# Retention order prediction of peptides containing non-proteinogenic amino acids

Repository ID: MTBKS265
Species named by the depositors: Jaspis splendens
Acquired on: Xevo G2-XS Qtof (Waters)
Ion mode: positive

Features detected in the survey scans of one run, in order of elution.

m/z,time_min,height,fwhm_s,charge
114.974,13.21,5.6e2,2,-
112.956,13.21,3.5e2,1,-
184.961,13.21,2.8e2,2,-
258.887,13.22,5.5e2,2,-
453.791,13.22,3.1e2,1,-
143.959,13.22,3.6e2,2,-
304.893,13.22,3.6e2,1,-
135.941,13.22,5.0e2,1,-
512.816,13.23,3.0e2,1,1
155.001,13.23,4.6e2,3,-
155.986,13.23,4.2e2,2,-
242.890,13.23,2.7e2,1,-
182.963,13.23,6.5e2,2,-
89.510,13.23,5.9e2,0,-
114.966,13.23,2.9e2,1,-
142.969,13.23,2.8e2,1,-
149.962,13.23,3.2e2,2,-
98.510,13.23,3.0e2,1,-
89.940,13.24,3.5e2,3,-
131.951,13.24,3.1e2,1,-
146.930,13.24,2.7e2,1,-
146.938,13.24,4.2e2,1,-
89.504,13.24,4.9e2,1,-
89.513,13.25,3.4e2,1,-
143.959,13.25,5.3e2,1,-
149.965,13.25,3.7e2,1,-
155.994,13.25,2.6e2,1,-
118.937,13.26,3.2e2,1,-
99.512,13.26,4.0e2,2,-
154.998,13.26,3.0e2,1,-
139.963,13.26,3.7e2,1,-
155.002,13.26,3.4e2,1,-
453.790,13.26,3.3e2,1,-
112.956,13.26,3.0e2,1,-
241.887,13.27,4.6e2,1,-
146.936,13.27,3.9e2,1,-
114.966,13.27,3.1e2,1,-
107.950,13.27,2.9e2,1,-
100.928,13.27,2.9e2,1,-
304.889,13.27,2.8e2,1,-
155.986,13.27,3.6e2,1,-
89.939,13.27,3.6e2,2,-
453.785,13.27,2.9e2,1,-
98.515,13.28,4.5e2,0,-
512.824,13.28,4.3e2,3,-
258.890,13.28,6.0e2,1,-
114.971,13.28,5.0e2,1,-
143.959,13.28,4.2e2,2,-
107.955,13.28,3.3e2,1,-
187.960,13.29,3.4e2,1,-
131.928,13.29,3.0e2,1,-
182.959,13.29,4.2e2,1,-
155.984,13.29,3.5e2,1,-
241.883,13.29,6.3e2,1,1
154.966,13.29,5.1e2,4,-
114.973,13.30,4.5e2,1,-
89.509,13.30,2.8e2,1,-
131.948,13.31,3.9e2,1,-
241.887,13.31,6.2e2,1,-
139.962,13.31,4.5e2,2,-
89.939,13.31,3.0e2,1,-
100.938,13.31,2.8e2,1,-
155.981,13.31,2.7e2,1,-
97.974,13.32,4.7e2,1,-
146.937,13.32,6.2e2,1,-
263.861,13.32,2.9e2,1,-
107.950,13.32,2.7e2,2,-
221.084,13.32,3.2e2,1,-
182.964,13.32,4.1e2,0,-
258.888,13.32,5.9e2,3,-
139.964,13.32,3.8e2,1,-
142.960,13.33,6.0e2,1,-
97.978,13.33,3.7e2,1,-
146.933,13.33,3.6e2,1,-
114.969,13.33,3.6e2,4,-
89.509,13.33,3.0e2,2,-
130.969,13.33,4.4e2,1,-
156.966,13.33,2.9e2,2,-
130.961,13.33,3.4e2,1,-
182.985,13.33,3.1e2,1,-
146.938,13.34,6.2e2,1,-
241.883,13.34,4.7e2,2,-
139.961,13.34,4.5e2,1,-
98.512,13.35,3.1e2,1,-
182.961,13.35,4.5e2,2,-
139.963,13.35,4.1e2,1,-
131.952,13.35,3.0e2,1,-
149.957,13.36,3.3e2,1,-
132.956,13.36,2.8e2,3,-
149.965,13.36,2.7e2,1,-
159.973,13.36,5.6e2,1,-
143.959,13.36,4.9e2,5,-
142.959,13.36,3.6e2,1,-
89.506,13.36,3.5e2,1,-
100.931,13.37,6.5e2,1,-
107.954,13.37,2.6e2,1,-
145.954,13.37,3.6e2,1,-
146.940,13.37,4.3e2,1,-
113.972,13.38,4.9e2,1,-
258.884,13.38,3.6e2,2,-
118.951,13.39,3.9e2,1,-
139.961,13.39,3.6e2,1,-
221.085,13.39,2.9e2,2,-
142.965,13.39,4.0e2,1,-
89.941,13.39,3.3e2,2,-
128.953,13.39,6.4e2,2,-
139.967,13.40,5.2e2,1,-
128.960,13.40,3.0e2,1,-
182.963,13.40,3.7e2,2,-
100.933,13.40,5.4e2,1,-
221.085,13.40,2.9e2,1,-
132.959,13.41,4.2e2,1,-
143.961,13.41,4.5e2,1,-
241.878,13.41,3.5e2,1,-
263.863,13.41,3.4e2,0,-
155.984,13.41,2.8e2,1,-
512.819,13.42,2.7e2,3,-
154.969,13.42,4.0e2,1,-
142.959,13.42,4.1e2,3,-
182.960,13.43,3.2e2,2,-
97.976,13.43,4.9e2,2,-
163.946,13.43,4.2e2,1,-
114.966,13.43,3.2e2,1,-
154.965,13.43,3.8e2,2,-
135.954,13.44,5.4e2,2,-
96.957,13.44,4.4e2,1,-
100.933,13.44,6.1e2,4,-
117.944,13.44,3.8e2,1,-
128.948,13.45,4.8e2,1,-
143.961,13.45,4.1e2,1,-
130.966,13.45,6.5e2,2,-
241.885,13.45,6.3e2,5,-
159.973,13.45,5.1e2,1,-
131.949,13.45,3.5e2,2,-
258.884,13.45,3.4e2,1,-
89.941,13.46,2.7e2,1,-
241.880,13.46,4.4e2,1,-
114.972,13.46,2.8e2,3,-
142.958,13.46,4.1e2,2,-
107.949,13.46,3.6e2,1,-
113.970,13.47,4.2e2,1,-
154.970,13.47,3.4e2,1,-
258.880,13.47,2.9e2,1,-
130.964,13.47,3.8e2,1,-
154.966,13.47,3.4e2,3,-
143.964,13.47,3.2e2,1,-
182.961,13.48,4.6e2,1,-
155.984,13.48,3.1e2,1,-
408.792,13.48,3.1e2,1,-
128.947,13.48,3.4e2,0,-
163.978,13.48,3.2e2,1,-
191.969,13.48,2.9e2,1,-
96.963,13.48,4.8e2,1,-
263.863,13.48,3.5e2,1,-
149.962,13.48,3.2e2,1,-
114.969,13.49,3.4e2,1,-
512.819,13.49,3.0e2,2,-
159.973,13.49,4.3e2,1,-
142.968,13.49,3.1e2,1,-
139.963,13.49,5.4e2,5,-
107.948,13.49,3.7e2,1,-
96.960,13.50,6.5e2,3,-
263.867,13.50,4.5e2,3,-
241.887,13.52,3.1e2,2,-
57.070,13.52,2.6e2,2,-
221.082,13.52,2.9e2,3,-
74.954,13.53,3.2e2,1,-
143.955,13.53,3.1e2,3,-
142.962,13.53,4.8e2,1,-
163.944,13.53,4.5e2,1,-
130.965,13.53,3.8e2,3,-
246.863,13.53,2.6e2,1,-
263.861,13.53,3.4e2,1,-
221.088,13.54,3.0e2,1,-
143.958,13.54,5.5e2,1,-
132.958,13.54,5.9e2,8,-
512.827,13.54,2.7e2,1,-
113.969,13.55,3.9e2,1,-
154.966,13.55,3.4e2,1,-
163.979,13.55,3.0e2,1,-
96.966,13.55,3.2e2,1,-
117.942,13.56,5.9e2,1,-
189.021,13.56,2.8e2,1,-
99.968,13.56,2.6e2,1,-
221.082,13.56,3.7e2,1,-
159.968,13.57,4.8e2,5,-
182.966,13.57,4.3e2,1,-
89.941,13.57,3.2e2,1,-
258.886,13.57,2.7e2,1,-
142.959,13.57,3.7e2,1,-
132.955,13.57,3.4e2,1,-
143.967,13.57,3.3e2,1,-
107.950,13.57,5.3e2,1,-
143.958,13.57,4.8e2,1,-
241.881,13.57,3.6e2,2,-
512.825,13.57,2.7e2,3,-
143.960,13.58,5.4e2,2,-
100.938,13.58,3.0e2,2,-
114.969,13.58,2.7e2,1,-
221.085,13.58,3.8e2,2,-
142.964,13.58,4.6e2,1,-
154.966,13.58,3.5e2,1,-
258.892,13.59,2.9e2,1,-
132.954,13.59,2.8e2,2,-
155.982,13.59,2.7e2,1,-
189.021,13.59,3.5e2,1,-
241.886,13.60,5.1e2,1,-
145.952,13.60,2.8e2,1,-
130.965,13.60,5.2e2,2,-
241.882,13.60,3.6e2,1,-
132.965,13.60,3.2e2,1,-
143.960,13.61,4.6e2,1,-
131.929,13.61,3.1e2,2,-
132.958,13.61,6.0e2,2,-
159.971,13.61,4.5e2,1,-
128.951,13.61,6.2e2,0,-
195.908,13.62,3.2e2,1,-
113.970,13.62,3.7e2,1,-
143.957,13.62,4.5e2,2,-
221.079,13.62,4.1e2,1,-
246.862,13.63,3.1e2,1,-
74.955,13.63,3.0e2,2,-
130.965,13.63,3.7e2,2,-
132.955,13.63,5.6e2,1,-
189.019,13.63,2.7e2,1,-
154.963,13.63,2.8e2,2,-
96.967,13.63,2.8e2,2,-
126.972,13.64,3.2e2,1,-
143.959,13.65,5.9e2,2,-
139.969,13.65,4.9e2,1,-
246.859,13.66,3.4e2,3,-
128.948,13.66,3.4e2,1,-
154.967,13.66,3.2e2,2,-
107.950,13.66,2.9e2,0,-
246.867,13.66,3.7e2,1,-
96.962,13.66,5.6e2,2,-
221.084,13.66,3.6e2,1,-
139.963,13.67,3.6e2,1,-
143.953,13.67,4.4e2,0,-
132.962,13.67,4.3e2,1,-
182.961,13.67,4.2e2,2,1
132.955,13.67,3.8e2,1,-
114.971,13.68,2.6e2,1,-
149.966,13.68,2.6e2,1,-
189.017,13.69,3.4e2,1,-
241.883,13.69,3.0e2,3,-
159.968,13.69,5.5e2,2,-
117.942,13.69,4.1e2,1,-
135.943,13.70,5.9e2,1,-
157.973,13.70,2.9e2,1,-
113.960,13.70,4.4e2,2,-
100.939,13.70,3.4e2,0,-
246.859,13.70,3.2e2,1,-
145.958,13.70,2.9e2,1,-
155.987,13.71,2.8e2,1,-
139.965,13.72,4.4e2,3,-
221.085,13.72,3.8e2,2,-
142.960,13.72,5.4e2,8,-
128.951,13.72,3.8e2,1,-
221.081,13.72,4.1e2,3,-
74.952,13.72,3.6e2,1,-
145.952,13.72,3.2e2,0,-
163.942,13.73,5.2e2,1,-
143.963,13.73,3.9e2,0,-
182.963,13.74,3.7e2,2,-
97.978,13.74,3.2e2,1,-
131.950,13.74,2.8e2,2,-
263.867,13.74,3.8e2,1,-
139.963,13.74,5.3e2,1,-
113.968,13.74,4.1e2,1,-
159.968,13.75,4.0e2,1,-
131.929,13.75,3.1e2,3,-
96.961,13.75,4.4e2,2,-
97.976,13.76,4.8e2,1,-
258.886,13.76,3.3e2,3,-
186.959,13.76,5.9e2,2,-
263.862,13.76,3.4e2,1,-
128.953,13.76,2.7e2,1,-
163.940,13.76,5.0e2,3,-
159.965,13.76,4.0e2,1,-
246.858,13.76,3.0e2,1,-
154.965,13.76,4.3e2,3,-
96.966,13.77,3.1e2,0,-
130.968,13.77,2.6e2,1,-
189.023,13.77,3.3e2,3,-
182.963,13.77,3.9e2,2,-
146.935,13.77,6.3e2,1,-
246.863,13.77,3.2e2,1,-
132.958,13.78,6.2e2,5,-
158.954,13.78,2.9e2,1,-
130.965,13.78,3.9e2,3,-
135.953,13.78,3.3e2,1,-
74.954,13.78,3.2e2,4,-
145.955,13.78,3.8e2,1,-
142.955,13.78,2.8e2,2,-
145.952,13.79,2.9e2,0,-
139.962,13.79,4.5e2,1,-
131.929,13.79,2.8e2,1,-
128.951,13.79,3.2e2,1,-
186.954,13.80,4.9e2,1,-
145.936,13.80,5.2e2,1,-
143.959,13.80,5.7e2,2,1
142.965,13.80,3.1e2,1,-
221.082,13.80,4.3e2,3,-
182.962,13.81,4.1e2,1,-
96.964,13.81,3.2e2,1,-
74.951,13.82,2.8e2,2,-
135.941,13.82,3.3e2,1,-
158.958,13.82,6.0e2,1,-
155.988,13.83,3.0e2,0,-
159.968,13.83,4.6e2,1,-
186.960,13.83,3.4e2,0,-
117.931,13.83,6.2e2,2,-
135.950,13.83,3.7e2,0,-
146.977,13.83,3.7e2,1,-
143.959,13.83,4.8e2,4,-
221.081,13.83,4.0e2,1,-
246.862,13.83,3.1e2,1,-
131.957,13.83,2.6e2,1,-
186.954,13.84,4.5e2,1,-
189.024,13.84,3.3e2,0,-
116.950,13.84,2.7e2,0,-
131.929,13.85,3.2e2,2,-
163.936,13.85,2.6e2,1,-
139.961,13.86,4.4e2,3,-
146.943,13.87,5.1e2,0,-
241.884,13.87,2.8e2,1,-
221.085,13.87,4.7e2,1,-
131.949,13.87,2.7e2,1,-
189.020,13.87,3.0e2,2,-
142.963,13.87,3.0e2,1,-
97.981,13.88,3.0e2,1,-
182.963,13.88,4.3e2,1,-
159.970,13.89,3.9e2,3,-
74.953,13.89,3.3e2,1,-
142.958,13.89,6.4e2,1,-
182.957,13.89,3.8e2,1,-
113.971,13.89,3.4e2,1,-
136.952,13.89,2.7e2,1,-
246.859,13.89,3.8e2,1,-
263.865,13.89,3.0e2,1,-
117.931,13.89,5.9e2,1,-
143.961,13.90,4.9e2,1,-
154.970,13.90,2.7e2,3,-
100.929,13.91,6.0e2,1,-
159.966,13.91,4.2e2,1,-
132.954,13.91,3.0e2,1,-
132.957,13.91,6.4e2,3,-
182.959,13.91,4.7e2,1,-
189.023,13.91,2.8e2,2,-
135.946,13.91,5.5e2,1,-
241.881,13.91,3.2e2,2,-
96.960,13.92,3.5e2,2,-
132.961,13.92,4.5e2,1,-
139.964,13.92,3.5e2,1,-
186.952,13.92,3.5e2,1,-
143.957,13.93,4.5e2,2,-
128.952,13.93,3.1e2,1,-
136.948,13.93,2.6e2,1,-
100.938,13.93,4.4e2,1,-
100.929,13.93,3.9e2,1,-
221.080,13.93,2.9e2,3,-
74.953,13.94,3.5e2,3,-
143.961,13.94,5.5e2,1,-
145.940,13.94,4.3e2,1,-
74.954,13.95,3.2e2,1,-
241.879,13.95,2.8e2,1,-
241.884,13.96,4.2e2,2,-
158.958,13.96,5.4e2,1,-
182.959,13.96,3.3e2,2,-
189.021,13.96,3.4e2,2,-
142.960,13.97,4.1e2,1,-
159.966,13.97,4.3e2,1,-
146.974,13.97,2.7e2,1,-
146.934,13.98,5.6e2,1,1
130.969,13.98,2.9e2,1,-
96.960,13.98,3.6e2,1,-
189.018,13.98,2.6e2,2,-
158.955,13.98,3.6e2,1,-
186.956,13.99,6.2e2,4,-
142.959,13.99,3.5e2,3,-
132.957,14.00,5.5e2,3,-
221.089,14.01,4.8e2,1,-
143.959,14.01,4.7e2,2,-
130.963,14.01,2.7e2,1,-
100.932,14.01,6.3e2,4,-
128.952,14.01,3.6e2,1,-
155.984,14.01,3.4e2,2,-
191.969,14.02,3.3e2,2,-
159.964,14.02,2.6e2,3,-
139.963,14.02,4.5e2,3,-
241.890,14.04,4.1e2,1,-
146.940,14.05,5.3e2,1,-
158.968,14.05,4.3e2,1,-
131.951,14.06,3.0e2,1,-
182.962,14.06,3.1e2,1,-
191.972,14.06,3.1e2,2,-
221.078,14.07,3.5e2,1,-
149.960,14.07,2.8e2,1,-
146.935,14.07,6.2e2,4,-
